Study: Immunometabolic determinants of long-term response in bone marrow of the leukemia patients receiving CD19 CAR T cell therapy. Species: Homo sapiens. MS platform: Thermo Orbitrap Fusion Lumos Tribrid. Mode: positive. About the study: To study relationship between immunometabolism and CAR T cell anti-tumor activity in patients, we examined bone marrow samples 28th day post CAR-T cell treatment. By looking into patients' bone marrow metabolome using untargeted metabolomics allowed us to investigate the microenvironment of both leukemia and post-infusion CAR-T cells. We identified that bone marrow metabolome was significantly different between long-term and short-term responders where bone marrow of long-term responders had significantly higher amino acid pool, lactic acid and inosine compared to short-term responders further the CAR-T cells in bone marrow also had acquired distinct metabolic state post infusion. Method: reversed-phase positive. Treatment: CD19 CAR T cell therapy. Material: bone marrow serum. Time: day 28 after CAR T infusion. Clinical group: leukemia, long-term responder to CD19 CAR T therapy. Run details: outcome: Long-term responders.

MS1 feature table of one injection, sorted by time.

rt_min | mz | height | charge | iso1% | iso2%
9.78 | 497.8519 | 7.7e5 | - | - | -
9.79 | 622.9371 | 3.7e6 | 1 | 31 | -
9.79 | 597.7515 | 2.5e6 | 3 | 95 | -
9.79 | 285.0945 | 1.6e6 | - | - | -
9.79 | 661.1248 | 1.2e6 | 3 | 96 | -
9.79 | 718.4980 | 1.2e6 | - | - | -
9.79 | 740.0098 | 1.2e6 | 2 | 70 | -
9.79 | 731.4968 | 8.0e5 | - | - | -
9.80 | 1010.7190 | 3.1e6 | 1 | 58 | -
9.80 | 583.0759 | 2.7e6 | 3 | 88 | -
9.80 | 610.9417 | 2.1e6 | - | - | -
9.80 | 633.9279 | 2.1e6 | 2 | 77 | -
9.80 | 598.4204 | 1.2e6 | - | - | -
9.80 | 781.5280 | 1.2e6 | - | - | -
9.80 | 729.4923 | 1.2e6 | - | - | -
9.80 | 690.8101 | 1.1e6 | - | - | -
9.80 | 866.0983 | 1.1e6 | - | - | -
9.81 | 505.8636 | 4.9e6 | - | - | -
9.81 | 200.2009 | 3.0e6 | - | - | -
9.81 | 611.9147 | 2.0e6 | 2 | 96 | -
9.81 | 646.7838 | 1.9e6 | 3 | 64 | -
9.81 | 843.5833 | 1.7e6 | 2 | 78 | -
9.81 | 592.4108 | 1.5e6 | 2 | 39 | -
9.81 | 124.0869 | 1.4e6 | - | - | -
9.81 | 676.1342 | 1.3e6 | - | - | -
9.81 | 751.0006 | 8.3e5 | - | - | -
9.81 | 591.4077 | 8.1e5 | - | - | -
9.81 | 709.4843 | 7.8e5 | - | - | -
9.81 | 714.8288 | 1.0e6 | - | - | -
9.81 | 577.4010 | 9.7e5 | 3 | 71 | -
9.81 | 112.5195 | 9.5e5 | - | - | -
9.82 | 483.8505 | 4.5e6 | 2 | 66 | -
9.82 | 600.9242 | 3.3e6 | 2 | 79 | -
9.82 | 178.2873 | 2.4e6 | - | - | -
9.82 | 505.0271 | 1.8e6 | 3 | 67 | -
9.82 | 614.4233 | 9.9e5 | - | - | -
9.83 | 966.6927 | 4.9e6 | 1 | 49 | 21
9.83 | 568.4001 | 3.4e6 | 3 | 83 | -
9.83 | 494.8416 | 2.3e6 | 2 | 38 | -
9.83 | 590.4039 | 1.7e6 | - | - | -
9.83 | 717.9968 | 1.3e6 | 1 | 47 | -
9.83 | 707.4763 | 1.0e6 | - | - | -
9.83 | 579.9129 | 9.1e5 | - | - | -
9.84 | 578.9109 | 3.3e6 | 2 | 84 | -
9.84 | 632.1083 | 1.9e6 | - | - | -
9.84 | 562.7250 | 8.4e5 | 3 | 148 | -
9.85 | 553.7253 | 3.3e6 | 3 | 77 | -
9.85 | 695.9840 | 1.8e6 | 2 | 94 | -
9.85 | 709.8227 | 9.4e5 | 3 | 98 | -
9.86 | 235.1695 | 3.1e6 | - | - | -
9.86 | 589.9017 | 2.3e6 | 1 | 35 | -
9.86 | 539.7186 | 1.8e6 | - | - | -
9.86 | 706.0019 | 1.5e6 | 2 | 49 | -
9.86 | 706.9749 | 1.4e6 | - | - | -
9.86 | 800.5610 | 1.4e6 | - | - | -
9.86 | 728.9881 | 1.3e6 | - | - | -
9.86 | 715.5203 | 1.0e6 | - | - | -
9.86 | 513.3693 | 9.8e5 | - | - | -
9.86 | 687.4699 | 7.7e5 | - | - | -
9.87 | 204.1383 | 3.5e6 | - | - | -
9.87 | 631.7740 | 1.7e6 | - | - | -
9.87 | 821.5688 | 1.7e6 | 2 | 135 | -
9.87 | 283.0788 | 1.1e6 | - | - | -
9.87 | 570.3958 | 1.0e6 | 2 | 70 | -
9.87 | 473.3297 | 9.7e5 | - | - | -
9.87 | 533.3739 | 9.3e5 | - | - | -
9.88 | 705.4998 | 4.6e6 | - | - | -
9.88 | 556.8976 | 4.3e6 | - | - | -
9.88 | 461.8374 | 3.7e6 | 2 | 47 | -
9.88 | 617.0986 | 1.8e6 | 3 | 136 | -
9.88 | 566.9153 | 1.4e6 | - | - | -
9.88 | 267.6099 | 1.4e6 | - | - | -
9.89 | 799.5574 | 3.0e6 | 2 | 108 | -
9.89 | 539.0498 | 2.9e6 | 3 | 78 | -
9.89 | 268.1091 | 1.7e6 | - | - | -
9.89 | 673.9707 | 1.7e6 | 2 | 117 | -
9.89 | 337.2738 | 1.5e6 | - | - | -
9.89 | 737.5022 | 1.1e6 | - | - | -
9.89 | 665.4580 | 1.1e6 | 2 | 48 | -
9.89 | 670.4656 | 9.1e5 | - | - | -
9.89 | 774.5619 | 8.2e5 | - | - | -
9.89 | 540.0525 | 7.8e5 | - | - | -
9.90 | 542.4264 | 3.9e6 | 1 | 30 | -
9.90 | 548.3844 | 1.7e6 | - | - | -
9.90 | 603.0922 | 1.6e6 | - | - | -
9.90 | 1112.7866 | 1.4e6 | 1 | 58 | -
9.90 | 548.0497 | 1.0e6 | - | - | -
9.91 | 524.7088 | 2.3e6 | 3 | 60 | -
9.91 | 683.9885 | 2.2e6 | - | - | -
9.91 | 684.9615 | 1.7e6 | 2 | 77 | -
9.91 | 472.8282 | 1.6e6 | - | - | -
9.91 | 652.9603 | 8.3e5 | - | - | -
9.92 | 448.3376 | 5.1e6 | 1 | 20 | -
9.92 | 602.7578 | 3.1e6 | - | - | -
9.92 | 535.3860 | 2.5e6 | - | - | -
9.92 | 439.8242 | 2.5e6 | 2 | 59 | -
9.92 | 567.8885 | 2.5e6 | - | - | -
9.92 | 557.3990 | 2.5e6 | 2 | 44 | -
9.92 | 872.6036 | 1.1e6 | 1 | 57 | -
9.92 | 582.0720 | 9.7e5 | 3 | 79 | -
9.92 | 769.5317 | 9.4e5 | - | - | -
9.92 | 695.1470 | 9.1e5 | 3 | 148 | -
9.92 | 894.6158 | 8.3e5 | 2 | 93 | -
9.93 | 662.9488 | 2.5e6 | 2 | 64 | -
9.93 | 509.6986 | 1.4e6 | 3 | 87 | -
9.93 | 680.4715 | 1.3e6 | 3 | 132 | -
9.93 | 693.4757 | 1.3e6 | - | - | -
9.93 | 450.8154 | 1.0e6 | 2 | 57 | -
9.93 | 526.0258 | 8.8e5 | - | - | -
9.93 | 780.0210 | 7.8e5 | - | - | -
9.94 | 639.9626 | 1.7e6 | - | - | -
9.94 | 1069.7639 | 1.1e6 | 1 | 37 | -
9.94 | 768.1978 | 8.4e5 | - | - | -
9.94 | 518.6990 | 8.0e5 | 3 | 89 | -
9.95 | 651.9579 | 2.9e6 | 2 | 59 | -
9.95 | 643.4441 | 1.5e6 | - | - | -
9.95 | 665.7964 | 1.3e6 | 3 | 121 | -
9.95 | 508.3759 | 1.2e6 | - | - | -
9.95 | 851.5948 | 9.6e5 | - | - | -
9.95 | 671.4945 | 8.6e5 | - | - | -
9.95 | 645.4455 | 8.1e5 | - | - | -
9.95 | 534.8845 | 4.4e6 | 1 | 21 | -
9.95 | 448.8392 | 2.9e6 | 2 | 35 | -
9.95 | 629.9449 | 2.6e6 | 2 | 96 | -
9.95 | 178.2878 | 2.3e6 | - | - | -
9.95 | 640.9358 | 2.1e6 | 2 | 65 | -
9.95 | 545.8755 | 2.0e6 | 2 | 66 | -
9.95 | 714.8285 | 1.2e6 | 3 | 68 | -
9.95 | 621.4318 | 1.2e6 | 2 | 67 | -
9.95 | 738.5060 | 1.0e6 | - | - | -
9.95 | 526.8729 | 9.0e5 | - | - | -
9.95 | 526.3714 | 8.4e5 | - | - | -
9.95 | 744.1800 | 8.3e5 | 3 | 73 | -
9.95 | 758.0085 | 8.3e5 | 2 | 85 | -
9.95 | 641.1163 | 7.8e5 | - | - | -
9.96 | 587.7477 | 2.7e6 | 3 | 104 | -
9.96 | 1068.7603 | 1.8e6 | - | - | -
9.96 | 725.5056 | 1.2e6 | 2 | 52 | -
9.96 | 873.1057 | 1.1e6 | - | - | -
9.96 | 747.0171 | 9.0e5 | 2 | 116 | -
9.96 | 574.0754 | 8.3e5 | - | - | -
9.97 | 512.8713 | 4.0e6 | - | - | -
9.97 | 573.0723 | 3.1e6 | 3 | 82 | -
9.97 | 416.2646 | 2.1e6 | - | - | -
9.97 | 651.1210 | 2.0e6 | 3 | 100 | -
9.97 | 851.0919 | 1.4e6 | - | - | -
9.97 | 444.2955 | 9.9e5 | - | - | -
9.97 | 421.2201 | 8.9e5 | - | - | -
9.98 | 607.9321 | 2.7e6 | 2 | 92 | -
9.98 | 826.5949 | 2.4e6 | - | - | -
9.98 | 523.8623 | 1.6e6 | - | - | -
9.98 | 714.4893 | 1.6e6 | - | - | -
9.98 | 498.3999 | 1.5e6 | - | - | -
9.98 | 504.3578 | 1.2e6 | - | - | -
9.98 | 708.4839 | 7.9e5 | - | - | -
9.99 | 1024.7345 | 2.8e6 | 1 | 53 | 19
9.99 | 573.7412 | 1.6e6 | - | - | -
9.99 | 702.9918 | 1.6e6 | 2 | 82 | -
9.99 | 713.0094 | 1.4e6 | - | - | -
9.99 | 735.9956 | 1.3e6 | 2 | 102 | -
9.99 | 839.5692 | 1.1e6 | - | - | -
9.99 | 743.8457 | 1.0e6 | - | - | -
9.99 | 716.4888 | 9.7e5 | 2 | 60 | -
10.00 | 513.3728 | 2.7e6 | 2 | 32 | -
10.00 | 828.5783 | 2.0e6 | 2 | 95 | -
10.00 | 850.5912 | 1.7e6 | - | - | -
10.00 | 559.0656 | 1.4e6 | - | - | -
10.00 | 357.2999 | 1.3e6 | - | - | -
10.00 | 275.6256 | 1.2e6 | - | - | -
10.00 | 725.0047 | 1.2e6 | - | - | -
10.00 | 112.5195 | 1.1e6 | - | - | -
10.00 | 729.1698 | 9.8e5 | - | - | -
10.00 | 339.2894 | 9.0e5 | - | - | -
10.00 | 567.7313 | 8.0e5 | - | - | -
10.01 | 618.9226 | 1.8e6 | 2 | 92 | -
10.01 | 702.5627 | 1.1e6 | - | - | -
10.01 | 217.1047 | 8.7e5 | - | - | -
10.01 | 553.0558 | 8.2e5 | - | - | -
10.02 | 806.5652 | 4.2e6 | - | - | -
10.02 | 543.7217 | 3.0e6 | 1 | 15 | -
10.02 | 558.7313 | 2.9e6 | - | - | -
10.02 | 607.7642 | 1.8e6 | - | - | -
10.02 | 599.4181 | 1.2e6 | 2 | 62 | -
10.03 | 621.7702 | 2.7e6 | 3 | 113 | -
10.03 | 699.8192 | 1.4e6 | 3 | 95 | -
10.03 | 713.9825 | 1.3e6 | 1 | 49 | -
10.03 | 276.1248 | 1.1e6 | - | - | -
10.03 | 538.0463 | 9.1e5 | 3 | 114 | -
10.03 | 649.4487 | 8.3e5 | - | - | -
10.04 | 980.7083 | 3.9e6 | 1 | 58 | 22
10.04 | 178.2871 | 3.8e6 | - | - | -
10.04 | 585.9188 | 3.0e6 | 2 | 77 | -
10.04 | 607.0952 | 2.8e6 | 3 | 91 | -
10.04 | 395.2063 | 2.5e6 | - | - | -
10.04 | 636.4454 | 2.4e6 | 3 | 91 | -
10.04 | 512.2854 | 2.3e6 | - | - | -
10.04 | 489.2094 | 1.7e6 | - | - | -
10.04 | 685.1438 | 1.6e6 | 3 | 135 | -
10.04 | 577.4049 | 1.3e6 | - | - | -
10.04 | 723.2478 | 1.0e6 | - | - | -
10.04 | 748.8518 | 8.7e5 | - | - | -
10.04 | 902.1260 | 8.5e5 | - | - | -
10.04 | 608.0990 | 7.9e5 | - | - | -
10.05 | 690.4947 | 4.1e6 | - | - | -
10.05 | 529.3806 | 2.0e6 | - | - | -
10.05 | 596.9096 | 1.8e6 | 2 | 67 | -
10.05 | 680.9788 | 1.7e6 | 2 | 98 | -
10.05 | 690.9966 | 1.2e6 | - | - | -
10.05 | 601.7545 | 7.8e5 | - | - | -
10.06 | 399.2508 | 3.8e6 | - | - | -
10.06 | 490.8582 | 3.3e6 | 2 | 58 | -
10.06 | 807.0669 | 3.1e6 | 2 | 58 | -
10.06 | 544.0563 | 2.8e6 | - | - | -
10.06 | 247.2269 | 1.9e6 | - | - | -
10.06 | 207.0174 | 1.8e6 | - | - | -
10.06 | 670.8032 | 1.8e6 | 3 | 88 | -
10.06 | 691.9695 | 1.6e6 | 2 | 108 | -
10.06 | 501.8493 | 1.4e6 | 2 | 51 | -
10.06 | 672.4642 | 1.2e6 | 2 | 55 | -
10.06 | 1170.8277 | 8.9e5 | - | - | -
10.06 | 749.5138 | 8.9e5 | - | - | -
10.06 | 795.5436 | 8.7e5 | - | - | -
10.07 | 151.0965 | 3.2e6 | - | - | -
10.07 | 194.6033 | 2.1e6 | - | - | -
10.07 | 195.1022 | 1.9e6 | - | - | -
10.07 | 396.3320 | 1.5e6 | - | - | -
10.07 | 523.7049 | 8.9e5 | - | - | -
10.07 | 312.6336 | 8.5e5 | - | - | -
10.08 | 112.5195 | 1.4e6 | - | - | -
10.08 | 657.4476 | 1.1e6 | - | - | -
10.08 | 101.0116 | 9.5e5 | - | - | -
10.08 | 555.3921 | 9.0e5 | - | - | -
10.08 | 723.8365 | 8.2e5 | - | - | -
10.09 | 936.6820 | 5.1e6 | 1 | 56 | 19
10.09 | 784.5510 | 4.0e6 | 2 | 114 | -
10.09 | 564.4067 | 1.9e6 | - | - | -
10.09 | 355.2844 | 1.8e6 | - | - | -
10.09 | 669.9567 | 1.7e6 | - | - | -
10.09 | 158.9860 | 1.2e6 | - | - | -
10.09 | 681.9820 | 8.1e5 | - | - | -
10.09 | 600.4683 | 2.8e6 | 1 | 35 | -
10.09 | 592.4196 | 2.6e6 | 3 | 101 | -
10.09 | 529.0461 | 2.0e6 | - | - | -
10.09 | 658.9657 | 2.0e6 | 2 | 80 | -
10.09 | 656.1275 | 2.0e6 | - | - | -
10.09 | 380.1678 | 1.7e6 | - | - | -
10.09 | 362.1573 | 1.5e6 | - | - | -
10.09 | 350.1574 | 1.4e6 | - | - | -
10.09 | 786.0567 | 1.3e6 | - | - | -
10.09 | 858.1000 | 1.3e6 | - | - | -
10.09 | 879.6101 | 1.1e6 | 2 | 97 | -
10.09 | 1126.8017 | 1.0e6 | 1 | 64 | -
10.09 | 479.8363 | 1.0e6 | - | - | -
10.09 | 253.1047 | 9.8e5 | - | - | -
10.09 | 777.2331 | 8.4e5 | - | - | -
10.09 | 765.0158 | 7.8e5 | - | - | -
10.09 | 749.1844 | 7.8e5 | - | - | -
10.10 | 577.7441 | 2.9e6 | 3 | 84 | -
10.10 | 504.3088 | 2.2e6 | - | - | -
10.10 | 574.8961 | 1.5e6 | 2 | 73 | -
10.10 | 593.0885 | 1.5e6 | - | - | -
10.10 | 586.7441 | 8.5e5 | - | - | -
10.10 | 508.6955 | 7.8e5 | - | - | -
10.11 | 468.8450 | 2.3e6 | 2 | 72 | -
10.11 | 641.4519 | 2.0e6 | 3 | 60 | -
10.11 | 754.5326 | 9.7e5 | - | - | -
10.12 | 563.9054 | 3.4e6 | - | - | -
10.12 | 670.4643 | 2.2e6 | 2 | 52 | -
10.12 | 719.4997 | 1.9e6 | - | - | -
10.12 | 857.5977 | 1.8e6 | 1 | 44 | -
10.12 | 655.7929 | 1.8e6 | - | - | -
10.12 | 573.9232 | 1.5e6 | - | - | -
10.12 | 563.7376 | 1.5e6 | - | - | -
10.12 | 656.4621 | 1.4e6 | - | - | -
10.12 | 529.7146 | 1.4e6 | - | - | -
10.12 | 733.8418 | 1.3e6 | 3 | 89 | -
10.12 | 279.2318 | 1.2e6 | - | - | -
10.12 | 650.4522 | 1.2e6 | - | - | -
10.12 | 743.5079 | 1.1e6 | - | - | -
10.12 | 696.4769 | 9.6e5 | - | - | -
10.12 | 727.0020 | 9.6e5 | - | - | -
10.12 | 639.1943 | 8.4e5 | - | - | -
10.13 | 124.0869 | 1.9e6 | - | - | -
10.13 | 528.3087 | 1.9e6 | - | - | -
10.13 | 1082.7758 | 1.2e6 | - | - | -
10.13 | 514.7054 | 1.1e6 | - | - | -
10.13 | 184.0734 | 1.0e6 | - | - | -
10.13 | 705.1592 | 1.0e6 | - | - | -
10.13 | 719.8351 | 1.0e6 | - | - | -
10.13 | 730.4965 | 9.3e5 | - | - | -
10.14 | 115.9640 | 5.5e6 | - | - | -
10.14 | 156.9906 | 3.0e6 | - | - | -
10.14 | 541.8925 | 3.0e6 | 2 | 64 | -
10.14 | 149.0233 | 2.3e6 | - | - | -
10.14 | 117.9595 | 2.3e6 | - | - | -
10.14 | 626.7767 | 1.8e6 | - | - | -
10.14 | 279.1589 | 1.3e6 | - | - | -
10.14 | 732.0133 | 9.7e5 | - | - | -
10.14 | 723.4994 | 9.4e5 | - | - | -
10.14 | 782.8746 | 8.8e5 | - | - | -
10.14 | 765.5187 | 8.3e5 | - | - | -
10.14 | 745.5113 | 8.0e5 | - | - | -
10.15 | 300.6337 | 4.7e6 | - | - | -
10.15 | 455.3453 | 2.8e6 | 2 | 43 | -
10.15 | 636.9524 | 2.6e6 | 2 | 58 | -
10.15 | 601.2580 | 1.9e6 | 1 | 45 | -
10.15 | 836.0871 | 1.8e6 | - | - | -
10.15 | 566.3213 | 1.8e6 | - | - | -
10.15 | 552.8832 | 1.7e6 | 2 | 64 | -
10.15 | 446.8321 | 1.3e6 | - | - | -
10.15 | 742.0307 | 1.2e6 | - | - | -
10.15 | 719.1660 | 1.1e6 | - | - | -
10.15 | 600.2595 | 1.0e6 | - | - | -
10.15 | 697.7308 | 9.6e5 | - | - | -
10.16 | 892.6557 | 4.8e6 | 1 | 58 | 17
10.16 | 301.1332 | 4.0e6 | 2 | 59 | -
10.16 | 563.0688 | 2.7e6 | 3 | 72 | -
10.16 | 690.1498 | 1.8e6 | - | - | -
10.16 | 647.9431 | 1.5e6 | 1 | 51 | -
10.16 | 1083.7805 | 7.7e5 | - | - | -
10.17 | 112.5195 | 1.5e6 | - | - | -
10.17 | 776.2320 | 1.1e6 | - | - | -
10.17 | 533.3794 | 9.0e5 | - | - | -
10.18 | 701.5591 | 2.5e6 | - | - | -
10.18 | 548.7280 | 1.8e6 | 3 | 62 | -
10.18 | 738.8477 | 1.6e6 | - | - | -
10.18 | 704.8253 | 1.5e6 | - | - | -
10.18 | 284.9110 | 1.5e6 | - | - | -
10.18 | 625.9301 | 1.4e6 | - | - | -
10.18 | 720.0173 | 1.2e6 | - | - | -
10.18 | 261.2425 | 1.2e6 | - | - | -
10.18 | 116.9719 | 1.1e6 | - | - | -
10.18 | 675.9674 | 8.0e5 | - | - | -
10.19 | 327.2506 | 5.2e6 | 1 | 16 | -
10.19 | 350.3265 | 5.1e6 | 1 | 18 | -
10.19 | 519.8791 | 2.6e6 | 2 | 51 | -
10.19 | 614.9395 | 2.2e6 | 2 | 60 | -
10.19 | 349.2948 | 1.8e6 | - | - | -
10.19 | 366.3213 | 1.7e6 | - | - | -
10.19 | 835.5852 | 1.6e6 | 1 | 66 | -
10.19 | 627.1110 | 1.0e6 | - | - | -
10.19 | 721.4916 | 9.6e5 | - | - | -
10.19 | 691.4670 | 9.1e5 | - | - | -
10.19 | 447.3336 | 8.8e5 | - | - | -
10.20 | 813.5726 | 2.6e6 | 2 | 101 | -
10.20 | 626.4400 | 2.3e6 | - | - | -
10.20 | 641.1178 | 2.0e6 | - | - | -
10.20 | 530.8702 | 1.4e6 | - | - | -
10.20 | 701.4846 | 1.2e6 | - | - | -
10.20 | 699.4802 | 1.1e6 | - | - | -
10.20 | 679.4730 | 1.0e6 | - | - | -
10.20 | 909.1344 | 9.6e5 | - | - | -
10.21 | 702.5358 | 3.8e6 | 1 | 43 | -
10.21 | 548.3935 | 2.4e6 | - | - | -
10.21 | 675.1404 | 2.4e6 | 3 | 83 | -
10.21 | 355.2842 | 2.4e6 | - | - | -
10.21 | 689.8153 | 2.2e6 | - | - | -
10.21 | 611.7668 | 2.2e6 | 3 | 117 | -
10.21 | 534.0520 | 1.2e6 | 3 | 87 | -
10.21 | 648.4455 | 1.2e6 | 1 | 67 | -
10.21 | 710.5001 | 1.1e6 | - | - | -
10.21 | 556.4418 | 9.9e5 | - | - | -
10.21 | 753.1890 | 9.8e5 | 3 | 150 | -
10.21 | 628.4371 | 9.6e5 | - | - | -
10.21 | 209.0129 | 8.5e5 | - | - | -
10.22 | 1038.7495 | 1.8e6 | 1 | 65 | -
10.22 | 664.4591 | 1.5e6 | - | - | -
10.22 | 606.4255 | 1.4e6 | - | - | -
10.22 | 738.5119 | 1.4e6 | 1 | 72 | -
10.22 | 653.7049 | 1.2e6 | - | - | -
10.22 | 720.9900 | 1.1e6 | 1 | 59 | -
10.22 | 675.7178 | 1.1e6 | - | - | -
10.22 | 534.2912 | 1.1e6 | - | - | -
10.22 | 663.4537 | 9.8e5 | - | - | -
10.22 | 480.3086 | 9.6e5 | - | - | -
10.22 | 603.9174 | 9.2e5 | 2 | 113 | -
10.22 | 690.2279 | 8.9e5 | - | - | -
10.22 | 617.1810 | 8.7e5 | - | - | -
10.23 | 492.2650 | 5.0e6 | 1 | 41 | -
10.23 | 491.2664 | 4.4e6 | - | - | -
10.23 | 597.4260 | 2.6e6 | 3 | 68 | -
10.23 | 660.4645 | 2.4e6 | 3 | 98 | -
10.23 | 269.1529 | 2.0e6 | - | - | -
10.23 | 533.2924 | 1.8e6 | - | - | -
10.23 | 532.2932 | 1.6e6 | - | - | -
10.23 | 417.3365 | 1.1e6 | - | - | -
10.23 | 887.1210 | 8.5e5 | - | - | -
10.23 | 687.4718 | 8.2e5 | - | - | -
10.23 | 712.2406 | 8.1e5 | - | - | -
10.24 | 791.5592 | 3.6e6 | 2 | 78 | -
10.24 | 724.1729 | 2.0e6 | - | - | -
10.24 | 592.9267 | 1.8e6 | 2 | 96 | -
10.24 | 533.7177 | 1.7e6 | - | - | -
10.24 | 687.9867 | 1.5e6 | 2 | 102 | -
10.24 | 724.5069 | 1.2e6 | - | - | -
10.24 | 101.0116 | 1.1e6 | - | - | -
10.24 | 624.9575 | 1.0e6 | - | - | -
10.24 | 642.4480 | 9.2e5 | - | - | -
10.24 | 531.3709 | 8.7e5 | - | - | -
10.24 | 802.2205 | 8.5e5 | - | - | -
